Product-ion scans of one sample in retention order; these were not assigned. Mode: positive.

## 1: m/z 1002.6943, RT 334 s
> 30 %:
1002.694
5–30 %:
309.280 / 917.499 / 994.193
≤ 5 %:
785.568 / 802.566 / 917.534 / 940.510 / 949.706 / 994.151

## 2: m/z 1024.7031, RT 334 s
> 30 %:
1024.706
5–30 %:
309.272 / 520.510 / 682.573 / 1006.671
≤ 5 %:
133.089 / 264.264 / 264.277 / 502.491 / 538.538 / 700.563 / 806.471 / 844.575 / 844.604 / 844.625 / 862.642 / 868.593 / 1006.731 / 1016.180 / 1016.229

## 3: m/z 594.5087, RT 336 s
> 30 %:
469.367 / 594.514
5–30 %:
88.114 / 429.374 / 451.353 / 489.393
≤ 5 %:
445.364 / 559.438

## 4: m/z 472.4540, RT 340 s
> 30 %:
88.113 / 455.382 / 472.451
5–30 %:
88.078 / 283.206 / 437.342
≤ 5 %:
121.098 / 163.152 / 247.177 / 371.296 / 437.407

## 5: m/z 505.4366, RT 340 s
> 30 %:
167.071 / 209.082 / 427.354 / 445.369 / 487.380 / 505.436
5–30 %:
59.062 / 151.078 / 165.091 / 179.070 / 191.106 / 203.107 / 205.121 / 217.115 / 231.139 / 403.354 / 417.375 / 432.362 / 433.360 / 447.381 / 457.362 / 463.373

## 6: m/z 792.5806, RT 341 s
> 30 %:
339.289 / 407.329 / 408.331 / 775.554 / 792.584
5–30 %:
603.521 / 739.537 / 757.536
≤ 5 %:
341.308 / 391.292 / 425.346 / 426.334 / 467.373 / 519.330 / 575.499 / 757.589

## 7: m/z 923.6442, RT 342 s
> 30 %:
923.645
5–30 %:
165.090 / 283.261 / 309.284 / 429.372 / 725.567 / 888.606
≤ 5 %:
166.093 / 309.269 / 419.223 / 432.344 / 503.371 / 529.389 / 569.387 / 642.444 / 782.564 / 810.581 / 870.654 / 891.760 / 915.126 / 915.145

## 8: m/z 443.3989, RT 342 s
> 30 %:
59.064 / 385.347 / 443.400
5–30 %:
425.349
≤ 5 %:
97.063 / 109.064 / 123.087 / 139.073 / 149.136 / 167.071 / 173.093 / 193.117 / 361.275 / 367.332 / 369.339 / 383.337 / 397.351 / 401.347 / 415.358

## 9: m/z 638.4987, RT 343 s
> 30 %:
621.310
5–30 %:
365.231 / 453.121 / 509.184 / 565.250 / 621.474 / 638.504
≤ 5 %:
223.053 / 271.208 / 279.115 / 335.179

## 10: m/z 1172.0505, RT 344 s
> 30 %:
385.348 / 386.347 / 769.683 / 770.683
5–30 %:
707.514 / 707.538 / 708.531 / 709.551 / 709.577 / 786.735 / 804.551
≤ 5 %:
402.386 / 707.568 / 708.556 / 709.475 / 709.525 / 725.557 / 726.559 / 787.708 / 787.722

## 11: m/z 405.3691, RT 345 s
> 30 %:
322.210 / 370.353 / 388.358
5–30 %:
93.074 / 147.114 / 322.172 / 322.241 / 387.355
≤ 5 %:
139.071 / 139.081 / 167.105 / 223.171

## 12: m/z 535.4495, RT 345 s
> 30 %:
427.360 / 445.376 / 503.423
5–30 %:
59.063 / 166.098 / 398.036 / 444.375 / 475.287 / 517.446 / 517.464
≤ 5 %:
171.114 / 307.309 / 363.179 / 503.450

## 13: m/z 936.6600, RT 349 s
> 30 %:
936.663
5–30 %:
876.509 / 918.685
≤ 5 %:
283.017 / 309.277 / 309.291 / 509.374 / 575.507 / 589.476 / 605.480 / 627.460 / 651.527 / 667.461 / 751.457 / 761.585 / 865.713 / 883.692 / 883.730 / 905.511 / 905.976 / 906.512 / 919.635

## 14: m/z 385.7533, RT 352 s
> 30 %:
293.179 / 295.197 / 385.757
5–30 %:
86.099 / 97.068 / 109.066 / 125.001 / 162.946 / 201.164 / 267.158 / 321.204 / 321.219 / 367.326 / 367.344 / 369.370
≤ 5 %:
123.087 / 133.100 / 163.012 / 163.023 / 311.183

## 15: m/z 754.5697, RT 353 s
> 30 %:
571.472 / 695.465
5–30 %:
146.982 / 549.489
≤ 5 %:
439.223

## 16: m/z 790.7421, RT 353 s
> 30 %:
605.543 / 732.555
5–30 %:
184.073 / 369.353 / 404.391 / 604.541 / 649.520
≤ 5 %:
603.537

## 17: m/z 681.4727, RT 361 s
> 30 %:
681.477
5–30 %:
119.084 / 309.275 / 565.254 / 621.294 / 621.322
≤ 5 %:
111.042 / 119.106 / 335.176 / 565.231

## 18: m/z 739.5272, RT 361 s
> 30 %:
556.506 / 680.499
≤ 5 %:
59.065 / 564.473 / 598.511

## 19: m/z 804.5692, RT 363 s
> 30 %:
621.485 / 745.478
5–30 %:
146.983 / 309.277 / 599.498 / 604.536 / 759.556 / 787.535 / 787.570 / 796.051
≤ 5 %:
358.124 / 478.331 / 717.592 / 769.591 / 796.082

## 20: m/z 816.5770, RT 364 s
> 30 %:
758.571
5–30 %:
184.074 / 627.540

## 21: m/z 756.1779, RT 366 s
> 30 %:
184.074 / 464.343
5–30 %:
532.790 / 548.472 / 697.450
≤ 5 %:
465.316

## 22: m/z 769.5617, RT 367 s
> 30 %:
184.075 / 758.573
5–30 %:
597.480 / 721.477
≤ 5 %:
185.076 / 575.514 / 590.482 / 628.535 / 700.568 / 759.584

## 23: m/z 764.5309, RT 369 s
> 30 %:
579.534 / 623.504 / 764.525
5–30 %:
747.569
≤ 5 %:
277.215 / 479.374 / 491.339 / 563.451 / 563.470 / 577.528 / 578.510 / 578.529 / 581.510 / 589.476

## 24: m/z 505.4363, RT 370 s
> 30 %:
59.063 / 505.435
5–30 %:
167.068 / 403.357 / 429.371 / 445.369
≤ 5 %:
59.085 / 155.060 / 165.090 / 177.093 / 179.070 / 205.134 / 209.089 / 405.392 / 415.354 / 427.351 / 427.374 / 433.354 / 433.387 / 445.391 / 463.371 / 487.380

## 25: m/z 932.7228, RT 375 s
> 30 %:
655.565 / 932.712
5–30 %:
589.485 / 603.462 / 641.441 / 773.554 / 879.664 / 897.679 / 915.601
≤ 5 %:
293.210 / 587.449 / 587.474 / 605.474 / 643.452 / 659.467 / 781.592 / 797.594 / 811.602 / 914.682 / 914.719 / 915.682 / 915.715

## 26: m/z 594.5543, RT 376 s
> 30 %:
594.558
5–30 %:
59.067 / 88.111 / 489.400 / 559.454 / 577.454 / 577.501
≤ 5 %:
165.098 / 189.158 / 297.242 / 337.289 / 489.369 / 518.491 / 577.478

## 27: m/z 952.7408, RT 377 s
> 30 %:
952.737
5–30 %:
429.375 / 589.486
≤ 5 %:
293.213 / 313.274 / 447.387 / 467.369 / 491.401 / 503.336 / 505.384 / 591.500 / 605.476 / 607.483 / 615.465 / 623.478 / 661.487 / 759.577 / 775.560 / 881.693 / 883.706 / 899.693 / 917.697

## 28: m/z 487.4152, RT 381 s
> 30 %:
165.090 / 427.355 / 445.368
5–30 %:
151.074 / 177.091 / 179.075 / 203.108 / 205.121 / 217.132 / 231.132 / 245.152 / 417.376 / 429.372
≤ 5 %:
57.072 / 97.104 / 137.095 / 163.111 / 175.079 / 185.133 / 189.089 / 189.126 / 205.144

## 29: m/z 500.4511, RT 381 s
> 30 %:
483.422 / 500.452
5–30 %:
149.127 / 249.185 / 345.274 / 359.285 / 440.351 / 465.417 / 470.375 / 498.769
≤ 5 %:
111.044 / 121.102 / 123.115 / 161.139 / 235.180 / 275.204 / 331.259 / 374.974 / 413.343 / 440.371 / 454.335 / 465.437

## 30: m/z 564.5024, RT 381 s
> 30 %:
88.113 / 445.366 / 445.382 / 546.510 / 564.497
5–30 %:
133.091 / 207.095 / 272.204 / 472.418 / 529.444 / 546.480 / 547.334 / 547.476

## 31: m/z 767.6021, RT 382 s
> 30 %:
184.073 / 626.522
5–30 %:
185.077 / 582.545 / 625.521
≤ 5 %:
339.292 / 340.293 / 527.330 / 580.538

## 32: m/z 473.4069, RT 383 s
> 30 %:
473.411
5–30 %:
151.075 / 177.091 / 191.110 / 415.362
≤ 5 %:
191.096 / 324.315 / 413.253 / 415.341

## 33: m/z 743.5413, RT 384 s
> 30 %:
184.073 / 602.522
5–30 %:
185.076 / 601.519
≤ 5 %:
124.999 / 503.335

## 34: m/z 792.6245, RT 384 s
> 30 %:
184.074 / 607.560 / 651.533 / 734.570
5–30 %:
605.552 / 606.556
≤ 5 %:
526.334

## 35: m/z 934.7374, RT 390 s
> 30 %:
934.733
5–30 %:
293.210 / 589.480 / 605.477 / 643.455 / 775.570 / 881.685 / 899.698
≤ 5 %:
275.198 / 277.215 / 491.407 / 519.328 / 545.383 / 561.379 / 587.471 / 625.444 / 661.467 / 757.560 / 799.605 / 916.727 / 917.689 / 917.721

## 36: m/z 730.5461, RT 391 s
> 30 %:
589.519 / 730.544
5–30 %:
184.072

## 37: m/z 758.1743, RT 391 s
> 30 %:
184.073
≤ 5 %:
185.076 / 739.601 / 755.187

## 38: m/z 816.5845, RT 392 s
> 30 %:
631.563 / 816.590
5–30 %:
799.608
≤ 5 %:
505.395 / 633.526 / 757.508

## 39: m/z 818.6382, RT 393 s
> 30 %:
760.586
5–30 %:
184.073
≤ 5 %:
633.572

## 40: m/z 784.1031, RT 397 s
> 30 %:
184.074 / 468.378
5–30 %:
125.003 / 467.357 / 491.378 / 492.352 / 492.374 / 492.392 / 576.503 / 578.513 / 594.552 / 594.574 / 600.511 / 724.501
≤ 5 %:
86.098 / 467.383 / 491.356

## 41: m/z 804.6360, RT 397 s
> 30 %:
787.608
5–30 %:
277.217 / 493.389 / 505.352 / 531.367 / 589.488 / 605.552 / 615.499 / 619.571
≤ 5 %:
491.376 / 547.478 / 688.474 / 744.584 / 769.572 / 769.596

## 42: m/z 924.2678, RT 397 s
> 30 %:
355.067 / 371.097 / 924.277
5–30 %:
341.010 / 429.093 / 445.113 / 889.268
≤ 5 %:
221.081 / 221.099 / 267.001 / 281.036 / 281.048 / 281.063 / 297.083 / 519.135 / 667.155 / 889.217

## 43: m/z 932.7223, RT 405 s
> 30 %:
605.478 / 659.450 / 897.680 / 932.716
5–30 %:
293.210 / 915.693
≤ 5 %:
275.198 / 277.215 / 367.247 / 463.341 / 571.461 / 587.465 / 589.492 / 603.463 / 627.470 / 641.443 / 643.452 / 775.566 / 863.681 / 879.679 / 881.691

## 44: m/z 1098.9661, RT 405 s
> 30 %:
560.500 / 1063.734 / 1081.740 / 1098.964
5–30 %:
558.511 / 561.445 / 576.570 / 577.577 / 901.678
≤ 5 %:
264.268 / 522.456 / 559.563 / 561.510 / 594.590 / 595.585 / 919.687

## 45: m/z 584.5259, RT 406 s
> 30 %:
549.482 / 584.522
5–30 %:
311.257 / 312.262 / 313.266 / 567.485
≤ 5 %:
237.219 / 285.235 / 287.252 / 327.281 / 339.283 / 341.298 / 507.335 / 548.466 / 567.429

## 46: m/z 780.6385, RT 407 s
> 30 %:
507.368 / 591.497 / 763.606 / 780.634
5–30 %:
279.236 / 467.374
≤ 5 %:
261.220 / 465.368 / 479.333 / 481.354 / 493.372 / 509.373 / 605.551 / 639.543 / 745.581 / 745.628

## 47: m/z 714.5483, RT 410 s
> 30 %:
337.274 / 714.545
5–30 %:
378.278 / 573.528
≤ 5 %:
280.300 / 293.283 / 460.282 / 551.503 / 696.546

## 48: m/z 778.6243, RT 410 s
> 30 %:
479.340 / 481.354 / 505.354 / 601.524 / 637.558 / 743.584 / 761.595
5–30 %:
199.096 / 219.173 / 387.288 / 388.290 / 389.289 / 391.283 / 392.281 / 461.331 / 463.335 / 465.360 / 487.343 / 547.486 / 591.510 / 593.562 / 725.585

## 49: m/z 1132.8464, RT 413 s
> 30 %:
1132.846
5–30 %:
309.279 / 628.605 / 1114.755
≤ 5 %:
264.269 / 610.596 / 646.613 / 790.632 / 790.669 / 952.708 / 970.721

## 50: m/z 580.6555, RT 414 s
> 30 %:
233.190 / 313.274 / 517.472 / 545.458 / 563.451 / 563.481
5–30 %:
59.065 / 151.113 / 165.136 / 247.169 / 275.169 / 283.223 / 337.275 / 430.382 / 461.392 / 545.435 / 545.484 / 545.510 / 562.536 / 563.501 / 563.549 / 578.667

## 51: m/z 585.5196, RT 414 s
> 30 %:
550.482 / 585.515
5–30 %:
285.243 / 286.246 / 287.250 / 288.254 / 312.262 / 313.267 / 338.278 / 339.280 / 340.286 / 548.477 / 549.479 / 568.488
≤ 5 %:
311.254 / 314.267 / 337.275 / 341.289 / 522.524 / 568.511

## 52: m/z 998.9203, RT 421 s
> 30 %:
391.284 / 429.375 / 534.524 / 552.535 / 573.488 / 608.526 / 998.926
5–30 %:
149.024 / 165.090 / 264.271 / 311.258 / 337.274 / 430.375 / 516.520 / 535.521 / 575.502 / 591.497 / 599.502 / 683.456 / 963.694 / 981.683 / 981.716

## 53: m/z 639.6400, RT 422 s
> 30 %:
622.317 / 639.641
5–30 %:
88.115 / 264.270 / 453.125 / 510.202 / 534.511 / 534.527 / 566.252 / 622.415
≤ 5 %:
271.213 / 454.128 / 509.203 / 510.184 / 552.544 / 604.550 / 621.319 / 621.564

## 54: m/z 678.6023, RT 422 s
> 30 %:
88.114 / 661.443 / 678.600
5–30 %:
283.173 / 428.364 / 575.487 / 580.537
≤ 5 %:
428.355 / 428.372 / 488.381 / 488.400 / 605.369 / 643.503 / 661.481 / 661.555

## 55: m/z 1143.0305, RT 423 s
> 30 %:
534.524 / 552.536
5–30 %:
264.270 / 516.521 / 1143.036
≤ 5 %:
504.525

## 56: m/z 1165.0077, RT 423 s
> 30 %:
574.518 / 613.481 / 1165.009

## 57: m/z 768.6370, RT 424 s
> 30 %:
453.360 / 477.364 / 495.370 / 575.500 / 579.540 / 593.519 / 627.533 / 733.575
5–30 %:
341.310 / 353.239 / 437.344 / 439.382 / 467.383 / 469.351 / 497.377 / 519.440 / 550.416 / 550.501 / 551.428 / 551.494 / 733.615 / 751.609

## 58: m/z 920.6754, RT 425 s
> 30 %:
867.708 / 885.710 / 920.675
5–30 %:
277.217 / 529.388 / 547.474 / 573.489 / 575.501 / 589.479 / 590.488 / 591.494 / 611.469 / 628.465 / 629.474 / 767.621 / 785.636 / 849.693 / 903.723
≤ 5 %:
607.486 / 727.579 / 761.592 / 903.686

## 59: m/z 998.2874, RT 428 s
> 30 %:
998.285
5–30 %:
281.051 / 341.016 / 355.072 / 371.106 / 429.090 / 445.121 / 963.258
≤ 5 %:
221.079 / 266.994 / 339.289 / 415.045 / 503.092 / 503.111 / 519.114 / 574.495 / 602.508 / 682.460 / 725.163 / 867.630 / 963.688 / 979.790

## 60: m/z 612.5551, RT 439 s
> 30 %:
340.293 / 577.509 / 612.551
5–30 %:
311.258 / 312.262 / 313.266 / 339.288 / 341.296 / 595.521
≤ 5 %:
575.507 / 576.505

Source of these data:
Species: Homo sapiens
This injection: material: white adipose tissue; method: positive ion mode; dose: 1 uM; time: 7 days
Study: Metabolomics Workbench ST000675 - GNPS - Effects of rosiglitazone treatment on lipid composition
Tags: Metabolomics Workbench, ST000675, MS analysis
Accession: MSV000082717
